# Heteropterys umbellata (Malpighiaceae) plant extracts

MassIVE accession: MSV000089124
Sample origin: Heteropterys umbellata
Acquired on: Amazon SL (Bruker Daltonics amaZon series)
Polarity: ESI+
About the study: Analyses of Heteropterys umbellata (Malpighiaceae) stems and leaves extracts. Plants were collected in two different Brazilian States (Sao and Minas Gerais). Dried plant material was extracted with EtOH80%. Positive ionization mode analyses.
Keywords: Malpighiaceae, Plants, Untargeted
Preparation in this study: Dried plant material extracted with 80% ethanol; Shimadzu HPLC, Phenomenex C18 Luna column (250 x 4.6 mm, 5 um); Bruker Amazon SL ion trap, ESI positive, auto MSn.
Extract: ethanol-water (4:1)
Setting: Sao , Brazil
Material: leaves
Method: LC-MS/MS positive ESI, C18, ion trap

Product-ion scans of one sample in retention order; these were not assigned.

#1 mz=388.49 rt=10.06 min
[371.21 100]
[371.68 11]
[372.23 19]
[372.65 2]

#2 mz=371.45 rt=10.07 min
[133.23 12]
[177.07 22]
[191.04 3]
[221.11 4]
[235.03 3]
[265.07 7]
[279.05 18]
[281.12 3]
[283.11 6]
[309.08 25]
[337.20 3]
[353.15 4]
[354.02 4]
[355.14 100]
[355.63 7]
[371.19 7]

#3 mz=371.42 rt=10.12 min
[132.60 4]
[133.24 100]
[133.70 9]
[134.25 5]
[164.07 5]
[175.12 3]
[177.13 83]
[177.58 10]
[178.09 12]
[179.17 4]
[221.06 13]
[239.07 2]
[265.13 12]
[283.05 25]
[309.12 4]
[316.70 2]
[327.18 26]
[353.24 6]

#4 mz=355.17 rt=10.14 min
[103.36 4]
[147.10 10]
[191.04 12]
[207.08 3]
[235.06 15]
[250.98 2]
[253.14 2]
[279.11 100]
[279.60 7]
[309.12 28]

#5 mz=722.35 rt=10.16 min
[293.02 3]
[321.03 13]
[339.03 89]
[339.49 7]
[511.88 3]
[513.05 100]
[513.50 9]
[529.11 2]
[530.07 3]

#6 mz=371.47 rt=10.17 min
[133.16 13]
[177.07 13]
[178.10 2]
[191.05 3]
[221.01 4]
[235.07 6]
[265.11 3]
[279.11 12]
[283.24 4]
[309.11 20]
[327.19 7]
[352.14 5]
[353.11 9]
[354.12 4]
[355.13 100]
[355.59 9]
[371.16 4]

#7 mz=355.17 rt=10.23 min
[119.20 3]
[145.18 4]
[147.12 5]
[163.06 15]
[180.07 2]
[190.95 11]
[191.68 3]
[207.09 8]
[235.07 25]
[239.07 3]
[249.04 4]
[268.07 3]
[269.07 4]
[279.04 100]
[279.40 16]
[309.14 46]
[309.63 3]
[336.20 9]

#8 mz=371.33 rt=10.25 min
[131.19 7]
[133.18 83]
[133.68 11]
[134.19 6]
[174.98 12]
[177.10 100]
[177.48 11]
[178.09 2]
[178.98 4]
[221.08 26]
[222.07 4]
[238.95 3]
[265.05 8]
[283.18 23]
[309.08 2]
[327.16 30]
[353.20 3]

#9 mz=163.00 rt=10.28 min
[135.10 1]
[143.82 1]
[145.06 7]
[161.47 1]
[163.04 100]

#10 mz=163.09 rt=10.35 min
[134.12 71]
[135.06 14]
[144.94 100]
[145.42 4]

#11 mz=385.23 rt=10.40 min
[131.19 11]
[133.17 52]
[147.17 51]
[163.07 73]
[164.06 49]
[165.05 10]
[175.05 15]
[177.05 74]
[191.03 90]
[207.08 33]
[209.03 12]
[219.03 16]
[221.06 12]
[235.03 95]
[251.05 22]
[252.01 9]
[253.08 13]
[265.04 24]
[279.10 77]
[283.07 19]
[295.01 12]
[297.09 46]
[323.19 16]
[327.12 18]
[339.20 52]
[350.02 19]
[366.10 18]
[367.16 100]

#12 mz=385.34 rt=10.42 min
[119.28 6]
[133.20 61]
[133.63 6]
[147.09 38]
[163.11 17]
[175.09 9]
[177.08 60]
[191.00 68]
[191.47 5]
[195.07 7]
[207.03 23]
[221.09 19]
[235.05 82]
[235.54 6]
[251.07 33]
[253.08 9]
[265.13 13]
[279.09 92]
[279.57 7]
[283.15 17]
[295.21 11]
[297.17 26]
[323.15 27]
[327.15 6]
[339.18 56]
[341.14 20]
[367.15 100]
[367.65 7]

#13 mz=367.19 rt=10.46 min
[103.57 11]
[133.19 7]
[176.92 83]
[177.42 3]
[178.82 30]
[191.17 4]
[202.82 47]
[203.30 2]
[217.07 34]
[275.57 100]
[276.07 5]
[278.95 48]
[279.43 2]
[323.07 14]
[339.20 78]
[339.67 3]
[349.07 57]

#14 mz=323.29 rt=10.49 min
[200.84 1]
[232.82 1]
[249.00 4]
[249.76 1]
[260.99 4]
[262.07 1]
[277.01 25]
[277.61 2]
[278.09 4]
[279.01 3]
[295.04 12]
[296.00 3]
[305.01 18]
[305.48 1]
[306.00 2]
[323.06 100]
[323.58 9]

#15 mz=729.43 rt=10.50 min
[491.11 11]
[509.02 5]
[519.09 7]
[535.07 3]
[537.09 34]
[537.55 4]
[538.07 8]
[555.13 43]
[556.11 8]
[649.18 3]
[665.12 8]
[666.07 6]
[683.18 20]
[684.11 7]
[693.17 47]
[694.17 17]
[710.15 2]
[711.17 100]
[712.12 32]
[712.56 4]

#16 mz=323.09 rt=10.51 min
[232.95 3]
[249.03 14]
[260.99 16]
[267.09 9]
[277.01 100]
[277.53 7]
[277.99 4]
[279.00 31]
[279.48 2]
[295.02 81]
[295.53 6]
[296.00 5]
[305.01 69]
[305.51 6]
[306.02 6]
[323.08 16]

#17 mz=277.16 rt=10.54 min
[205.07 16]
[220.97 9]
[233.94 7]
[249.00 100]
[249.84 25]
[258.82 5]
[277.06 57]
[277.56 3]

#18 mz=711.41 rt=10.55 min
[323.05 3]
[324.08 2]
[325.08 4]
[326.10 3]
[363.09 2]
[493.11 2]
[519.10 16]
[537.08 26]
[537.60 3]
[538.08 4]
[555.09 5]
[556.11 3]
[649.14 3]
[665.13 15]
[666.18 4]
[683.18 4]
[693.16 100]
[694.04 19]
[694.48 3]

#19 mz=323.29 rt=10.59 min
[170.19 1]
[186.95 1]
[204.94 1]
[221.03 1]
[235.19 1]
[249.02 2]
[260.97 2]
[267.09 1]
[267.97 1]
[277.01 20]
[278.01 5]
[279.00 3]
[294.98 11]
[295.42 1]
[295.97 4]
[304.07 1]
[305.03 19]
[306.01 6]
[323.03 100]

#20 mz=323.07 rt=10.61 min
[221.04 3]
[233.02 3]
[249.01 15]
[261.01 19]
[267.06 12]
[276.99 100]
[277.50 7]
[277.98 9]
[279.04 31]
[279.55 2]
[295.02 89]
[295.59 6]
[296.05 9]
[305.01 85]
[305.93 11]
[323.03 19]

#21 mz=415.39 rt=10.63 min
[117.43 4]
[131.16 7]
[133.19 100]
[133.74 8]
[134.20 7]
[135.20 2]
[161.19 3]
[177.05 91]
[177.57 7]
[178.01 2]
[179.09 2]
[192.95 3]
[195.06 5]
[219.06 6]
[220.44 3]
[221.06 36]
[223.20 3]
[223.82 2]
[239.12 8]
[265.08 26]
[283.12 15]
[309.17 22]
[309.61 2]
[327.21 51]
[327.71 3]
[353.19 8]
[371.20 34]
[397.16 6]

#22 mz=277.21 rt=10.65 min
[176.95 4]
[221.06 5]
[249.02 100]
[249.93 10]
[276.99 14]

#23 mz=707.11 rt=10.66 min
[276.94 4]
[295.02 3]
[304.99 4]
[323.01 100]
[323.49 7]
[497.07 20]
[515.06 14]

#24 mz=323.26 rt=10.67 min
[248.94 3]
[260.99 3]
[267.13 1]
[268.07 1]
[277.02 20]
[277.96 4]
[279.08 6]
[279.70 1]
[295.01 9]
[296.05 2]
[304.97 18]
[305.48 1]
[305.96 5]
[323.06 100]

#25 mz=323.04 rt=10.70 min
[233.06 4]
[249.05 17]
[261.01 15]
[267.02 4]
[277.01 100]
[277.50 7]
[278.01 2]
[279.00 24]
[279.46 2]
[295.05 94]
[295.56 7]
[296.04 3]
[304.99 77]
[305.49 5]
[306.01 2]
[323.01 16]

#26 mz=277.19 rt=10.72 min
[221.10 13]
[249.02 100]
[249.59 6]
[249.96 4]
[276.95 10]

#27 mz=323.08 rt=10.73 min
[232.98 5]
[248.96 16]
[261.02 17]
[266.97 3]
[277.02 100]
[277.53 8]
[279.05 28]
[295.03 69]
[295.53 5]
[304.98 77]
[305.46 6]
[323.05 18]

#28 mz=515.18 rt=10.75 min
[295.02 11]
[313.04 2]
[321.96 4]
[323.03 100]
[323.52 7]
[468.06 2]
[497.10 21]

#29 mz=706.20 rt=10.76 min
[295.08 3]
[321.00 100]
[321.50 8]
[322.00 21]
[338.94 2]
[513.10 50]
[514.05 9]

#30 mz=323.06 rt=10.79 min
[233.07 5]
[238.99 3]
[249.04 15]
[260.99 19]
[267.04 12]
[277.03 100]
[277.53 7]
[279.01 19]
[279.49 2]
[295.02 76]
[295.49 6]
[305.01 88]
[305.46 10]
[322.99 17]

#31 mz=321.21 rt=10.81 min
[194.07 1]
[237.05 4]
[249.00 3]
[264.97 17]
[265.44 2]
[266.09 2]
[274.94 6]
[282.70 1]
[291.01 1]
[293.00 19]
[293.48 1]
[294.00 4]
[311.04 25]
[311.57 1]
[312.07 3]
[320.99 100]
[321.46 8]

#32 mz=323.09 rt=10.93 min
[149.09 3]
[163.04 12]
[221.05 2]
[239.00 4]
[248.96 11]
[255.07 3]
[260.97 6]
[266.98 9]
[277.00 82]
[277.49 6]
[279.01 22]
[280.99 19]
[281.34 3]
[295.00 68]
[295.42 8]
[305.01 100]
[305.49 7]
[306.17 3]
[322.99 14]

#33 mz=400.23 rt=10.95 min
[245.96 5]
[300.01 7]
[318.06 12]
[347.06 20]
[348.00 3]
[365.05 100]
[365.56 8]
[366.05 11]

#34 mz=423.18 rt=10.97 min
[155.20 2]
[181.02 5]
[184.95 3]
[198.91 3]
[207.07 2]
[208.94 3]
[215.20 2]
[218.82 2]
[225.03 3]
[243.01 7]
[245.20 4]
[259.07 2]
[261.03 100]
[261.93 16]
[282.95 2]
[286.07 3]
[303.32 4]
[337.02 4]
[347.02 6]
[347.94 4]
[353.07 2]
[375.95 8]
[377.10 19]
[378.07 3]
[394.68 2]
[405.10 27]
[405.99 4]

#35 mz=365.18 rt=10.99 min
[109.24 2]
[162.00 2]
[198.96 2]
[228.07 3]
[245.99 22]
[253.04 3]
[300.01 39]
[300.48 3]
[300.99 2]
[318.06 100]
[318.57 7]
[319.00 4]
[347.03 33]
[347.51 3]

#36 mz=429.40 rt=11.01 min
[133.22 45]
[147.04 35]
[163.07 9]
[177.10 52]
[190.94 20]
[207.02 20]
[209.03 6]
[219.07 11]
[221.04 26]
[223.20 6]
[235.03 100]
[236.14 21]
[265.14 14]
[279.05 35]
[283.09 8]
[295.07 10]
[297.12 12]
[323.13 46]
[327.17 12]
[339.21 12]
[341.24 16]
[367.25 42]
[368.18 7]
[383.20 28]
[384.17 8]
[385.11 17]
[411.19 71]
[412.12 10]

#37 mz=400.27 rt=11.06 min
[126.30 3]
[127.16 70]
[127.60 8]
[128.10 3]
[181.07 2]
[205.00 2]
[227.07 2]
[227.95 7]
[245.20 4]
[245.99 100]
[246.46 8]
[247.01 6]
[295.05 3]
[318.05 6]
[347.04 11]
[347.92 2]
[364.10 10]
[365.06 44]
[365.58 4]
[366.05 5]
[381.17 5]
[382.11 9]
[383.11 5]

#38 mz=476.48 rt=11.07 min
[177.10 3]
[221.04 2]
[265.15 2]
[441.23 2]
[459.26 100]
[459.74 10]
[460.25 19]
[460.68 2]

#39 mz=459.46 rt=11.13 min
[133.18 64]
[133.62 9]
[134.34 5]
[161.14 4]
[174.97 8]
[177.08 100]
[177.57 10]
[178.08 13]
[219.03 11]
[221.03 52]
[221.54 4]
[222.98 7]
[239.09 21]
[265.08 29]
[265.76 5]
[267.09 6]
[283.07 25]
[284.11 4]
[309.17 30]
[327.16 20]
[353.20 29]
[365.58 3]
[371.22 60]
[371.69 5]
[415.22 59]
[415.65 8]
[416.27 5]
[441.34 15]

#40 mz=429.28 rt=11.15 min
[132.22 10]
[132.88 36]
[133.25 11]
[147.02 26]
[162.95 6]
[177.08 43]
[184.94 9]
[191.07 39]
[206.82 10]
[209.07 10]
[221.02 53]
[235.06 93]
[239.07 15]
[251.07 14]
[279.06 13]
[283.20 15]
[295.07 14]
[307.07 37]
[323.27 77]
[339.07 31]
[341.07 26]
[351.07 43]
[365.20 14]
[381.17 28]
[383.11 60]
[401.05 62]
[409.98 43]
[411.28 100]

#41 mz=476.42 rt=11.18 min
[177.07 5]
[371.19 3]
[415.47 8]
[416.03 4]
[416.54 3]
[441.22 2]
[449.12 12]
[449.97 3]
[457.07 2]
[458.11 2]
[459.25 100]
[460.19 21]

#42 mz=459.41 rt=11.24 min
[130.98 12]
[133.21 59]
[133.70 14]
[175.19 7]
[177.05 100]
[177.46 11]
[177.93 7]
[221.04 59]
[222.07 13]
[239.17 18]
[250.02 9]
[265.09 30]
[267.19 6]
[269.07 6]
[281.82 13]
[283.10 27]
[284.07 4]
[318.94 5]
[327.11 27]
[353.16 16]
[371.22 30]
[374.97 7]
[380.95 8]
[409.82 6]
[415.25 18]
[416.19 12]
[441.09 8]
[449.19 6]

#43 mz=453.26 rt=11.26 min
[177.07 4]
[243.07 5]
[309.16 16]
[321.01 100]
[321.99 14]
[331.07 12]
[349.07 13]
[350.95 2]
[363.01 12]
[375.07 7]
[388.95 6]
[393.07 6]
[394.07 4]
[399.95 5]
[404.95 13]
[405.95 5]
[406.95 11]
[417.05 22]
[418.07 9]
[422.20 5]
[424.95 3]
[435.06 27]
[435.35 11]
[435.99 6]
[453.05 18]

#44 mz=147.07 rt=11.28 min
[119.20 1]
[147.09 100]

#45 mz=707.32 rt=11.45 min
[230.91 3]
[295.05 8]
[305.07 3]
[321.01 2]
[322.06 2]
[323.02 100]
[323.46 9]
[341.08 19]
[353.11 4]
[355.05 20]
[468.95 3]
[497.04 17]
[514.06 6]
[515.07 62]
[515.54 5]
[689.19 3]

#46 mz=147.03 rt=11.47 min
[119.07 3]
[128.07 29]
[129.17 12]
[130.12 6]
[132.07 4]
[147.06 100]

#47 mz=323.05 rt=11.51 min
[133.18 9]
[137.09 5]
[149.06 10]
[161.02 23]
[162.04 3]
[163.05 100]
[163.56 8]
[164.07 6]
[172.98 8]
[173.93 2]
[176.97 5]
[187.10 5]
[200.94 2]
[220.98 3]
[233.03 6]
[239.05 5]
[249.01 17]
[249.97 3]
[267.02 15]
[277.03 22]
[278.96 7]
[280.98 3]
[294.96 81]
[295.44 7]
[295.96 9]
[305.01 40]
[305.96 9]
[323.02 4]

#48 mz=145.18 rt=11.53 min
[100.32 100]
[100.81 4]

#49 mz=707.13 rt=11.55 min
[230.97 8]
[276.99 2]
[294.99 9]
[304.94 3]
[322.12 2]
[323.06 100]
[323.53 9]
[341.04 26]
[353.06 6]
[355.07 26]
[355.54 3]
[404.94 2]
[469.07 9]
[497.01 18]
[514.10 5]
[515.05 98]
[515.50 9]

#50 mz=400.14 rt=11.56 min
[127.19 59]
[127.67 5]
[128.15 3]
[227.98 4]
[245.98 100]
[246.44 9]
[246.97 9]
[364.14 3]
[365.05 12]
[382.05 2]
[383.13 3]

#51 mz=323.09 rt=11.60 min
[133.07 5]
[137.23 7]
[149.05 8]
[161.03 10]
[163.03 100]
[163.50 8]
[173.05 8]
[200.95 2]
[210.45 2]
[220.91 6]
[239.04 4]
[249.01 22]
[252.95 3]
[260.97 8]
[266.99 15]
[276.96 57]
[277.45 4]
[278.97 14]
[280.95 3]
[295.02 97]
[295.49 8]
[296.04 2]
[304.97 41]
[305.44 3]
[323.03 13]
